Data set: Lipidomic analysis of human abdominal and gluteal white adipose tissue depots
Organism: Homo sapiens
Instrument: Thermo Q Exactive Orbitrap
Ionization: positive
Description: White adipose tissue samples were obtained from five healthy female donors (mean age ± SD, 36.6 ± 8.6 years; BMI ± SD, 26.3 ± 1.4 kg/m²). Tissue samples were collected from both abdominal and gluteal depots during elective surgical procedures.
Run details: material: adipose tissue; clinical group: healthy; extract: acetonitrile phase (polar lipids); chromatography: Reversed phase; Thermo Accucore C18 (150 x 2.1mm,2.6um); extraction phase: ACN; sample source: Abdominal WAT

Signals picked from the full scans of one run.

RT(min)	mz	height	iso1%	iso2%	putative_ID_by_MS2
0.76	316.2121	2.1e8	-	-
0.76	599.3910	7.2e7	-	-
0.76	300.1991	5.0e7	34	-
0.76	485.3593	2.9e7	27	-	C26H49N2O6+
0.76	360.2383	1.3e7	-	-	C18H34NO6+
0.76	346.2226	1.3e7	-	-	C17H32NO6+
0.76	302.1965	9.4e6	-	-	C15H28NO5+
0.76	441.3330	8.8e6	25	-	C24H45N2O5+
0.76	322.2118	7.1e6	-	-
0.76	643.4174	5.7e6	-	-
0.76	585.3752	3.1e6	-	-
0.76	557.3705	2.6e6	-	-
0.76	629.4013	2.5e6	41	-
0.76	330.2277	8.6e5	-	-
0.76	420.8855	7.4e5	-	-
0.76	376.2332	7.2e5	-	-
0.76	432.2810	6.9e5	-	-
0.76	476.3076	6.0e5	-	-
0.76	520.3335	5.2e5	-	-
0.76	274.2018	5.2e5	-	-
0.80	257.1628	2.5e8	15	-
0.80	491.3366	1.1e8	30	-
0.80	273.1368	4.0e7	15	7
0.80	272.1860	2.3e7	-	-	C14H26NO4+
0.80	294.2292	3.9e6	-	-
0.80	305.1575	2.4e6	-	-
0.80	268.1911	2.2e6	-	-	C15H26NO3+
0.80	298.1895	2.0e6	-	-
0.80	430.9146	1.3e6	51	-
0.80	283.1757	1.2e6	-	-
0.80	362.9268	9.7e5	-	-
0.80	344.2282	8.5e5	-	-
0.80	498.9019	7.8e5	-	-
0.80	325.1500	7.7e5	-	-
0.80	388.2547	7.7e5	-	-
0.80	411.2626	7.1e5	-	-
0.84	713.4229	4.0e6	40	-
0.84	430.2444	3.1e6	20	-	C21H36NO8+
0.84	357.2151	2.3e6	37	-
0.84	306.2069	9.6e5	23	-	C18H28NO3+
0.84	838.5431	8.9e5	48	-
0.84	318.1527	5.9e5	-	-
0.89	251.1759	1.5e7	17	-	Lidocaine-N-Oxide, C14H22N2O2 [M+H]+
0.89	393.2518	2.2e6	18	-
0.89	262.2189	1.3e6	-	-
0.89	273.1676	1.1e6	-	-
0.89	278.1521	8.0e5	-	-
0.89	309.2276	6.6e5	-	-	C15H33O6+
0.93	251.1855	9.8e5	-	-
0.93	299.1106	8.2e5	-	-
0.98	262.2380	2.7e7	15	2	C14H32NO3+
0.98	498.8045	4.8e6	57	-
0.98	419.7754	3.1e6	49	-
0.98	290.2503	1.9e6	18	-
0.98	261.1102	1.9e6	-	-
0.98	882.5695	1.4e6	47	16
0.98	362.7593	9.1e5	48	-
0.98	996.6010	8.3e5	55	-
0.98	434.7809	6.4e5	49	-
0.98	513.8098	5.1e5	24	-
1.02	441.7886	8.6e6	53	-
1.02	469.2554	3.4e6	-	-
1.02	260.2588	3.0e6	-	-	C15H34NO2+
1.02	491.2372	2.7e6	-	-
1.02	453.2602	1.6e6	-	-
1.02	514.3129	1.6e6	-	-
1.02	463.8021	8.2e5	60	-
1.02	475.2422	7.9e5	28	-
1.02	294.8614	7.3e5	55	-
1.02	267.1958	6.3e5	-	-
1.02	253.1804	5.7e5	-	-
1.07	384.7725	2.6e6	44	-
1.07	327.0084	2.3e6	-	-
1.07	329.0054	2.1e6	-	-
1.07	318.1915	1.3e6	-	-
1.07	277.1778	8.5e5	-	-
1.07	288.9224	6.0e5	-	-
1.07	300.2536	5.7e5	-	-
1.07	255.1959	5.6e5	-	-
1.11	274.2743	2.8e8	18	1
1.11	460.2698	1.6e8	29	5	C26H38NO6+
1.11	415.2120	1.3e8	26	4
1.11	432.2387	9.5e7	26	4
1.11	286.1440	2.6e7	18	-	Piperine, C17H19NO3 [M+H]+
1.11	459.2474	2.2e7	26	-
1.11	475.2212	1.2e7	27	-
1.11	437.1940	1.1e7	26	-
1.11	453.1681	8.2e6	27	-
1.11	318.3005	7.5e6	23	-	C18H40NO3+
1.11	281.1386	4.1e6	-	-	C15H21O5+
1.11	649.3855	3.6e6	47	-
1.11	318.2813	3.3e6	18	-
1.11	322.2379	2.1e6	-	-
1.11	850.5428	1.3e6	48	14
1.11	498.2991	1.3e6	-	-
1.11	317.2851	8.5e5	-	-
1.11	461.3268	7.0e5	41	-
1.11	395.2904	5.4e5	-	-
1.11	417.3011	5.2e5	67	-
1.16	454.2919	5.5e7	24	4	C23H40N3O6+
1.16	482.3232	1.4e7	-	-
1.16	381.2025	1.4e7	-	-	C19H29N2O6+
1.16	325.1397	1.0e7	-	-
1.16	486.2663	9.5e6	28	-
1.16	446.2544	7.6e6	27	-	C25H36NO6+
1.16	437.2652	6.3e6	-	-
1.16	458.2348	3.1e6	-	-
1.16	567.3645	2.6e6	-	-
1.16	485.2703	2.4e6	-	-
1.16	441.2083	2.3e6	-	-
1.16	425.7754	1.5e6	37	-
1.16	397.2016	1.4e6	-	-	C24H29O5+
1.16	474.2854	1.3e6	-	-
1.16	504.2770	9.0e5	-	-
1.16	772.5423	7.9e5	48	-
1.16	260.2225	4.9e5	-	-
1.20	312.1597	6.5e6	22	-
1.20	684.4901	1.5e6	38	12
1.20	728.5163	1.3e6	44	-
1.20	269.2115	1.0e6	11	-
1.20	314.2692	6.1e5	-	-
1.24	640.4639	2.0e6	29	7
1.24	321.2428	5.8e5	-	-
1.24	254.2482	5.3e5	-	-	C16H32NO+
1.29	290.2693	3.6e7	18	1	C16H36NO3+
1.29	425.3168	3.3e7	29	4	C27H41N2O2+
1.29	272.2588	6.2e6	16	-	C16H34NO2+
1.29	387.1936	3.3e6	20	-
1.29	596.4376	2.1e6	31	8
1.29	552.4115	1.8e6	28	6	C28H58NO9+
1.29	343.2959	9.9e5	17	-	C19H39N2O3+
1.29	409.1756	8.2e5	-	-
1.29	288.2537	5.4e5	-	-
1.33	508.3854	1.7e6	29	-	C26H54NO8+
1.38	385.3178	1.6e6	-	-
1.38	464.3590	1.4e6	26	-
1.38	327.0785	8.7e5	-	-
1.38	420.3327	8.3e5	27	-
1.42	304.3003	3.0e6	22	-	C21H38N [M]+
1.47	320.2073	8.3e5	-	-
1.51	294.2069	1.2e7	19	-	C17H28NO3+
1.51	322.2381	8.4e6	21	-
1.51	277.1804	1.4e6	-	-
1.56	365.1366	1.4e6	-	-
1.56	388.2125	1.3e6	-	-
1.56	343.1546	7.6e5	-	-	C20H23O5+
1.65	346.3321	5.4e5	20	-	C20H44NO3+
1.69	358.2016	1.3e7	23	-	C21H28NO4+
1.69	313.1438	1.2e7	21	-
1.69	335.1257	1.1e7	20	-
1.69	302.3058	9.8e6	19	-
1.69	351.0998	6.4e6	-	-
1.69	288.2538	1.5e6	-	-	Lauryl diethanolamide, C16H33NO3 [M+H]+
1.74	672.3867	2.0e6	38	-
1.74	677.3419	1.1e6	-	-
1.82	258.2796	1.7e6	17	-
1.82	608.3916	7.8e5	-	-
1.82	613.3470	5.3e5	-	-
1.87	301.1415	1.3e7	17	-
1.87	279.1596	7.6e6	18	-	C16H23O4+
1.87	267.1724	4.6e6	13	-	C12H28O4P+
1.87	324.2173	3.3e6	20	-
1.91	318.3008	1.7e6	16	-
1.91	317.1154	1.6e6	19	-
1.91	468.3905	6.3e5	31	-
1.91	371.3273	5.2e5	-	-	C21H43N2O3+
1.96	399.2514	1.8e6	-	-	C18H40O7P+
1.96	300.2903	1.1e6	20	-	C18H38NO2+
1.96	273.1854	5.7e5	-	-
2.04	705.4884	1.1e6	73	-
2.04	727.5015	6.1e5	86	-
2.09	683.4752	1.4e6	73	-
2.13	639.4488	1.8e6	65	-
2.13	661.4621	1.4e6	71	-
2.13	332.3317	1.3e6	24	-	C23H42N [M]+
2.18	617.4357	2.0e6	63	-
2.18	291.2535	6.4e5	15	-
2.22	595.4227	2.0e6	63	-
2.22	678.4802	8.9e5	39	12
2.22	778.4500	8.4e5	46	-
2.27	573.4096	1.9e6	62	-
2.27	634.4540	1.7e6	35	-	Nonoxynol-9, C33H60O10 [M+NH4]+
2.31	551.3966	1.6e6	60	-
2.35	590.4276	2.2e6	35	7
2.35	425.2155	1.3e6	-	-
2.35	529.3835	1.3e6	-	-
2.35	403.2336	1.1e6	-	-
2.35	544.3412	8.9e5	33	-	LPC 20:4, C28H50NO7P [M+H]+
2.35	448.2917	7.7e5	-	-
2.40	546.4014	2.7e6	32	-	C29H56NO8+
2.40	507.3703	1.1e6	52	-
2.40	258.2433	9.6e5	-	-	C15H32NO2+
2.44	485.3575	8.8e5	-	-
2.49	520.3410	2.7e6	29	6	LPC 18:2, C26H50NO7P [M+H]+
2.49	502.3750	2.6e6	31	-
2.49	368.2802	1.0e6	24	-
2.49	502.2941	8.8e5	32	-
2.49	463.3438	6.5e5	51	-
2.53	458.3485	2.6e6	28	-
2.53	688.5219	7.4e5	38	-
2.58	398.2333	4.5e6	26	-
2.58	644.4956	1.1e6	36	-
2.62	330.3370	1.4e7	21	2	C20H44NO2+
2.62	414.3221	1.7e6	27	-
2.62	600.4692	1.4e6	31	-
2.62	478.2938	5.9e5	31	-	LPE 18:2, C23H44NO7P [M+H]+
2.62	776.5742	5.0e5	43	-
2.62	482.3253	4.9e5	-	-
2.66	370.2958	1.1e6	23	-	C21H40NO4+
2.66	396.3116	9.8e5	24	-
2.66	410.2909	9.5e5	25	-
2.66	730.4650	8.9e5	48	-
2.66	343.2038	8.3e5	-	-	C18H32O4P+
2.66	732.5482	6.9e5	34	-
2.66	735.4203	6.3e5	-	-
2.71	398.3273	1.9e6	26	-
2.71	556.4431	1.7e6	31	-
2.75	688.5220	9.4e5	39	-
2.80	644.4956	1.4e6	32	-
2.84	746.4600	8.3e6	45	12
2.84	751.4155	4.7e6	45	11
2.84	774.4910	2.2e6	47	13
2.84	468.3904	2.2e6	29	5
2.84	767.3879	1.6e6	43	-
2.84	286.3109	1.4e6	-	-
2.89	600.4691	1.6e6	33	8	C30H66NO10+
2.93	424.3638	3.4e6	23	3	C22H50NO6+
2.93	556.4428	2.3e6	31	-
2.93	251.0471	7.1e5	-	-
2.98	730.4649	2.6e7	45	11	C40H64N3O9+
2.98	735.4198	1.2e7	44	11
2.98	758.4955	7.0e6	48	-
2.98	752.3959	3.0e6	-	-
2.98	402.3584	8.9e5	-	-
2.98	746.5634	6.8e5	41	-
2.98	259.1695	5.9e5	-	-
3.02	512.4168	2.4e6	31	-	C26H58NO8+
3.02	702.5375	9.7e5	37	-
3.02	380.3377	8.8e5	22	-
3.11	468.3905	2.3e6	25	-
3.11	658.5112	1.4e6	36	8
3.11	675.4773	6.5e5	68	-
3.16	530.3486	2.0e7	35	7
3.16	502.3173	1.6e7	31	6	C29H44NO6+
3.16	485.2907	9.5e6	32	-	C29H41O6+
3.16	507.2727	3.0e6	30	-
3.16	556.3450	2.6e6	35	-
3.16	523.2468	2.1e6	34	-
3.16	614.4847	2.0e6	35	-
3.16	528.3138	1.2e6	-	-
3.16	516.3332	1.1e6	-	-
3.16	653.4642	5.9e5	80	-
3.16	350.3270	5.7e5	21	-	C19H44NO4+
3.25	496.3408	4.2e6	26	5	LPC 16:0, C24H50NO7P [M+H]+
3.25	570.4585	2.7e6	32	6	C29H64NO9+
3.25	380.3376	1.3e6	18	-
3.25	609.4381	6.6e5	-	-
3.25	363.3108	5.7e5	-	-
3.29	383.2046	5.9e6	-	-
3.29	336.3265	1.6e6	24	-	C22H42NO+
3.29	376.3190	1.3e6	-	-
3.29	399.3952	8.4e5	-	-
3.34	529.4002	2.5e7	29	5	C32H53N2O4+
3.34	526.4322	3.0e6	31	-	C27H60NO8+
3.34	528.3942	1.6e6	-	-
3.34	551.3823	9.6e5	26	-
3.38	352.3210	5.5e6	24	-	C22H42NO2+
3.38	522.3564	2.6e6	27	-	LPC 18:1, C26H52NO7P [M+H]+
3.38	374.3032	2.5e6	-	-
3.38	733.3822	2.2e6	51	-
3.38	397.3792	1.3e6	-	-
3.38	319.2845	9.5e5	-	-
3.38	336.3109	8.9e5	-	-
3.38	376.2694	6.7e5	-	-
3.43	712.4539	3.2e7	45	-
3.43	717.4096	5.1e6	50	-
3.43	259.1691	4.2e6	-	-
3.43	482.4056	4.2e6	28	5
3.43	756.5186	8.1e5	51	-
3.47	714.4695	1.7e9	45	11
3.47	719.4238	1.6e8	46	12
3.47	742.4998	1.2e8	47	13
3.47	735.3976	5.7e7	44	17
3.47	473.1923	2.6e7	27	-
3.47	307.1289	2.0e7	18	-
3.47	529.2549	1.1e7	30	-
3.47	728.4840	9.8e6	48	11
3.47	585.3173	9.7e6	32	-
3.47	487.3530	1.2e6	41	-
3.47	755.4950	9.9e5	-	-
3.47	275.2584	9.3e5	-	-
3.47	602.3446	7.2e5	-	-	C32H48N3O8+
3.47	836.5042	6.5e5	67	-
3.47	839.3724	6.5e5	-	-
3.51	438.3794	6.5e6	26	4
3.51	742.5690	8.0e5	-	-
3.51	284.3317	7.6e5	27	-
3.51	480.3093	6.0e5	-	-	LPE 18:1, C23H46NO7P [M+H]+
3.56	406.2808	3.2e6	23	-	C20H40NO7+
3.56	730.4629	2.8e6	48	-
3.56	758.4951	1.0e6	-	-
3.60	394.3533	2.0e6	-	-	C21H48NO5+
3.60	654.3328	2.0e6	39	8
3.60	315.2324	9.8e5	-	-
3.60	682.3642	7.6e5	39	-
3.60	672.5272	6.5e5	41	-
3.60	377.3268	5.7e5	-	-
3.60	637.3058	5.1e5	52	-
3.65	315.2534	9.1e5	-	-	C18H35O4+
3.69	309.3270	9.3e5	-	-
3.69	628.5008	9.0e5	35	-
3.69	480.3461	8.1e5	26	-	C24H51NO6P+
3.78	485.3614	5.9e6	32	-
3.78	427.3582	3.5e6	32	-
3.78	508.4374	1.5e6	35	-
3.78	445.3687	1.4e6	-	-	C29H49O3+
3.78	584.4747	1.2e6	31	6
3.78	501.3355	6.5e5	-	-
3.78	430.3902	5.4e5	-	-	C25H52NO4+
3.78	464.3862	5.0e5	-	-
3.83	440.4109	2.3e6	29	-	C27H54NO3+
3.87	358.3687	1.2e7	23	3	C22H48NO2+
3.87	540.4484	1.6e6	32	-
3.87	734.3914	5.8e5	-	-
3.92	438.2991	5.1e5	-	-	C21H45NO6P+
3.96	404.3018	1.7e7	24	3
3.96	409.2570	7.2e6	24	-
3.96	432.3331	5.6e6	25	-
3.96	271.1910	3.5e6	16	-	C15H27O4+
3.96	425.2310	2.7e6	22	-
3.96	496.4222	2.2e6	30	5
3.96	672.5272	6.4e5	-	-
4.05	628.5010	8.4e5	34	-	C32H70NO10+
4.10	452.3958	3.6e6	27	4
4.10	515.2914	3.0e6	25	-
4.10	314.3424	1.3e6	22	-
4.10	263.0087	5.8e5	-	-
4.14	584.4750	1.1e6	-	-
4.19	300.2905	2.2e6	20	-	C18H38NO2+
4.19	408.3695	1.1e6	25	-
4.19	689.4942	5.2e5	69	-
4.23	430.3904	7.7e5	26	-
4.23	518.3704	5.9e5	-	-	C27H52NO8+
4.23	667.4809	5.5e5	81	-
4.32	554.1778	1.1e6	44	31
4.32	645.4678	5.9e5	80	-
4.37	623.4545	7.2e5	66	-
4.41	515.2913	3.6e6	26	-
4.41	532.3180	8.1e5	-	-
4.41	601.4415	6.6e5	65	-
4.46	579.4282	7.5e5	57	-
4.50	383.2048	5.4e6	22	-
4.50	557.4150	7.7e5	61	-
4.55	728.4862	1.1e6	-	-
4.59	524.3727	2.5e6	30	-	LPC 18:0, C26H54NO7P [M+H]+
4.59	535.4019	6.1e5	55	-
4.68	692.3104	2.1e6	30	-
4.68	697.2658	5.7e5	-	-
4.73	482.3255	5.9e5	-	-
4.86	738.3890	1.3e6	-	-
4.86	717.4598	1.2e6	-	-
4.95	902.3964	2.3e6	61	-
4.95	362.2985	1.4e6	48	-
4.95	885.3692	1.0e6	-	-
4.99	802.5229	1.0e6	-	-
4.99	723.5896	6.5e5	47	-
4.99	823.4521	4.9e5	-	-
5.04	340.2852	3.0e6	43	-
5.04	807.4783	9.0e5	-	-
5.04	679.5634	8.3e5	45	-
5.08	504.3694	1.1e6	29	-
5.08	340.3944	5.5e5	29	-
5.08	769.5483	5.4e5	76	-
5.13	641.4158	9.9e5	-	-
5.13	747.5352	7.1e5	87	-
5.17	725.5220	1.1e6	74	-
5.22	692.3101	3.3e6	33	-
5.22	703.5091	1.3e6	72	-
5.22	697.2654	1.2e6	-	-
5.26	681.4959	1.5e6	76	-
5.26	468.4422	8.9e5	-	-
5.30	659.4828	1.9e6	75	-
5.35	637.4696	1.9e6	71	-
5.35	628.1962	1.1e6	58	39
5.44	918.6221	5.8e6	61	21
5.44	923.5773	4.7e6	60	19
5.44	939.5513	2.2e6	57	-
5.44	615.4566	2.2e6	65	-
5.44	284.2954	1.6e6	21	-
5.44	946.6532	1.4e6	69	-
5.48	593.4436	2.0e6	65	-
5.53	571.4305	2.1e6	65	-
5.53	328.3216	1.4e6	-	-
5.53	463.3194	9.0e5	-	-
5.57	549.4173	1.8e6	63	-
5.61	413.2672	2.2e7	27	4
5.61	436.3432	1.4e7	29	4	C26H46NO4+
5.61	429.2412	4.5e6	27	5
5.61	540.4277	2.0e6	36	-	C31H58NO6+
5.61	803.5450	9.4e5	57	-
